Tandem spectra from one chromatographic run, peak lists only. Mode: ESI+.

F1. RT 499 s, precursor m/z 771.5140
184.0737 100
185.0746 6
195.0037 20
609.4472 7
631.5693 14
632.5818 7
754.5372 9
756.5406 25
756.5732 18
757.5718 8

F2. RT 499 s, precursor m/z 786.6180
184.0742 100
185.0776 5
607.4399 2
609.4464 2
626.5647 3

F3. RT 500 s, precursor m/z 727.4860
184.0728 100

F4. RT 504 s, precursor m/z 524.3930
86.0941 3
104.1085 78
125.1319 2
161.1350 3
165.0899 2
184.0732 100
185.0770 7
185.1181 4
193.0856 2
211.1478 2
258.1081 4
327.1931 3
341.3019 6
385.1898 3
446.1559 4
463.2825 3
469.4402 2
480.5705 3
482.3304 3
483.3316 5
483.3509 2
493.2978 3
505.3582 3
506.3438 12
506.3670 31
507.3659 14
509.4642 2

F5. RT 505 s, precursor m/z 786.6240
184.0737 100
185.0765 4
186.0785 2
335.2558 4
609.4520 3
625.4365 3
626.5688 3
627.4609 3
665.3547 2

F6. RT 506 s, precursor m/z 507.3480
133.0852 12
176.9863 23
176.9982 25
195.0028 96
196.0181 11
239.2390 11
261.2205 12
269.0396 23
313.2747 55
335.2515 13
353.2657 13
367.0739 11
371.1632 44
383.1215 11
384.1187 12
415.2214 47
416.2278 11
424.1465 94
425.1456 43
426.1407 100
427.1404 19
428.1400 20
433.2377 11
444.1600 18
469.3221 17
489.2558 32
489.3579 16
491.4276 15

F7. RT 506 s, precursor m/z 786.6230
184.0739 100
185.0765 6
335.2622 3
607.4341 3
608.5522 2
609.4523 3
626.5737 3

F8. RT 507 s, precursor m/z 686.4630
184.0737 100
185.0784 4

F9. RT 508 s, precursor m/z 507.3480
119.0889 5
125.0961 5
171.0987 5
176.9937 28
184.0721 9
195.0025 76
247.1010 8
269.0383 9
313.2539 11
313.2744 47
314.2918 7
344.1864 5
353.2680 8
367.3205 24
371.1633 39
372.1704 6
383.1008 6
383.1181 12
385.1149 24
387.1371 6
401.1208 5
415.2208 27
416.2369 9
424.1461 66
425.1451 50
426.1416 100
427.1398 29
428.1399 23
429.2430 6
444.1497 12
445.1542 5
466.2979 5
477.2939 6
489.2610 30
489.3552 11
490.3524 4

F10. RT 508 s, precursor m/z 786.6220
184.0738 100
185.0769 7
335.2591 3
609.4509 4
626.5706 3

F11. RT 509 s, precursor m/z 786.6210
184.0738 100
185.0767 7
608.5613 3
625.4510 3
626.5756 4
627.4618 3

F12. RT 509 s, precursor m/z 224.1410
58.0644 3
60.0786 4
79.0548 8
91.0563 5
93.0715 25
100.1121 6
119.0502 4
121.0648 28
141.9351 3
165.0549 100
166.0603 13

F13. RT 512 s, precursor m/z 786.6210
184.0737 100
185.0767 5
335.2594 2
608.5676 3
626.5727 3

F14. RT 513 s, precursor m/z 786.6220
184.0739 100
185.0767 8
626.5587 3

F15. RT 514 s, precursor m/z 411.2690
95.0881 2
175.1045 3
175.1141 2
371.1624 100
372.1648 25
373.1664 5

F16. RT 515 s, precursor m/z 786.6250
184.0739 100
185.0764 6
608.5609 3
626.5656 3

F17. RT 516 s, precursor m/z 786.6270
184.0745 100
185.0770 6
608.5603 3
626.5706 5

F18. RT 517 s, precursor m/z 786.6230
184.0735 100
185.0764 5
625.4448 2
626.5854 2

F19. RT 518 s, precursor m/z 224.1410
58.0672 4
60.0818 4
77.0346 2
79.0542 6
93.0699 31
94.0722 3
99.9677 3
100.1089 3
101.9497 4
119.0500 5
121.0655 28
141.9350 2
165.0561 100
166.0580 8

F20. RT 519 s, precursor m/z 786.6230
184.0741 100
185.0759 6
607.4351 3
625.4461 3
626.5710 3

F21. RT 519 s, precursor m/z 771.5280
184.0736 24
195.0020 5
517.4044 4
591.4388 7
592.4365 2
595.4678 3
607.4383 3
609.4507 100
610.4559 43
611.4582 13
612.4683 3
631.5648 2
753.4814 2
754.4962 3
756.5546 8

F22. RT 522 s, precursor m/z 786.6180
184.0739 100
185.0768 8
607.4350 5
608.4389 3
625.4493 8
626.4433 2
626.5693 3
703.4014 2
769.4867 3

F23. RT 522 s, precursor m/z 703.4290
184.0723 100
425.1743 16
519.2913 45

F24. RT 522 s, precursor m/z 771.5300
184.0736 25
195.0020 6
371.1655 2
517.3997 3
591.4223 3
591.4479 3
592.4407 3
595.4700 4
608.4356 2
609.4514 100
610.4529 44
611.4597 11
612.4631 2
631.5651 4
632.5681 2
753.4868 4
756.5536 7

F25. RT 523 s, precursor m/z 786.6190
184.0739 100
185.0773 6
607.4348 7
608.4382 2
625.4458 10
626.4492 4
626.5708 4
769.5001 3

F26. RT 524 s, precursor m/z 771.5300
184.0733 27
195.0046 4
313.2711 2
371.1629 6
425.2171 10
426.2214 2
517.3964 2
591.4464 7
595.4734 3
607.4416 3
609.4515 100
610.4542 48
611.4578 11
611.4814 4
612.4638 4
631.5459 3
631.5734 4
632.5645 2
753.4915 3
754.4970 3
754.5458 2
756.5508 9
757.5552 3

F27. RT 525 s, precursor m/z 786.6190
184.0739 100
185.0779 7
425.2112 2
607.4323 3
625.4452 4
626.4507 2
626.5690 3

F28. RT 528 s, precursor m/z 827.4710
184.0740 30
425.2152 100
426.2183 23
427.2277 4
778.5449 3
794.5352 5
812.5390 9

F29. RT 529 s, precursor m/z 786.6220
184.0739 100
185.0780 6
607.4380 2
626.5729 2

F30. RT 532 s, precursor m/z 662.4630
184.0737 100
185.0769 6

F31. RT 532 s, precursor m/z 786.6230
184.0736 100
185.0795 5
607.4364 3
625.4412 3

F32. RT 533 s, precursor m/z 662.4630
184.0739 100
185.0772 5

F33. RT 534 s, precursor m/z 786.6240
184.0735 100
185.0755 7
607.4321 4
625.4454 2

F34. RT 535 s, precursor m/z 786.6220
184.0744 100
185.0779 5
607.4352 3
625.4465 2

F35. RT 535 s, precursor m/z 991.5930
990.5436 1
990.5931 1
991.4355 1
991.5607 100
991.6790 2

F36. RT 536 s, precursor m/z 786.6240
184.0736 100
185.0765 6
607.4358 5
625.4498 2

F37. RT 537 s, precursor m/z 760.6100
184.0735 100
185.0769 6
589.4805 3

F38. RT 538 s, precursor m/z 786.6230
184.0739 100
185.0772 7
273.1849 2
335.2578 4
347.2232 3
607.4327 8
608.4448 4
625.4520 3
770.5309 3

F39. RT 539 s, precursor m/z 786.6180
184.0740 100
185.0760 6
273.1841 4
335.2576 6
347.2213 4
607.4359 15
608.4355 5
609.4424 2
625.4454 4
626.4501 2
770.5274 2

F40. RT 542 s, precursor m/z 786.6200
184.0736 100
185.0766 6
607.4381 6
608.4409 2
625.4384 2

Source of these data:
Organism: Camellia sinensis
Material: green tea
Title: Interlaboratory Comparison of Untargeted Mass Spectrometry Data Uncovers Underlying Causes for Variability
